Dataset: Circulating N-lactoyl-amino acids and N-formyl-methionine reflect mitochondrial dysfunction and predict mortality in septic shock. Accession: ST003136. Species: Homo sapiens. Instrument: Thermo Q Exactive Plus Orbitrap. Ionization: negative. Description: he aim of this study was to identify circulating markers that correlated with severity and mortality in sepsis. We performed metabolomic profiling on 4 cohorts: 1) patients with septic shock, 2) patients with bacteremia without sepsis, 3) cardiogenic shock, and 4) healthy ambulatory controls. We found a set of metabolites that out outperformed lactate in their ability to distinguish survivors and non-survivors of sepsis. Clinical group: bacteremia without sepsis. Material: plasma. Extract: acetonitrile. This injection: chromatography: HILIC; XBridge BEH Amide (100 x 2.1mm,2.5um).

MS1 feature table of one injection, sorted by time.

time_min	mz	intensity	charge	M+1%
7.82	198.918	8.9e4	-	-
7.82	278.932	5.0e4	-	-
7.82	196.895	4.3e4	-	-
7.82	440.873	4.1e4	-	-
7.82	345.015	3.9e4	-	-
7.82	302.948	3.7e4	-	-
7.84	298.932	2.6e5	-	-
7.84	314.905	1.2e5	-	-
7.84	328.984	6.5e4	-	-
7.84	304.939	3.0e4	-	-
7.88	181.009	4.2e5	-	-
7.88	194.946	2.6e5	-	-
7.88	176.936	1.2e5	-	-
7.88	358.870	6.4e4	-	-
7.88	276.950	5.7e4	-	-
7.88	418.891	3.9e4	-	-
7.90	178.973	8.5e5	1	3
7.90	216.928	3.5e5	-	-
7.90	282.958	3.1e5	1	5
7.90	380.935	1.0e5	-	-
7.90	183.016	5.1e4	-	-
7.90	342.979	3.6e4	-	-
7.90	330.902	3.6e4	-	-
7.90	424.899	3.1e4	-	-
7.93	312.891	4.3e4	-	-
7.95	360.935	3.1e4	-	-
8.03	193.035	5.3e4	-	-
8.03	419.114	3.4e4	-	-
8.03	435.001	3.0e4	-	-
8.05	375.066	1.5e5	-	-
8.05	337.111	1.2e5	-	-
8.05	413.022	9.6e4	-	-
8.05	213.086	7.4e4	-	-
8.05	397.048	6.4e4	-	-
8.05	359.093	4.8e4	-	-
8.05	327.176	4.4e4	-	-
8.05	178.060	4.2e4	-	-
8.05	495.026	3.3e4	-	-
8.05	216.135	3.0e4	-	-
8.07	255.108	6.7e5	1	9
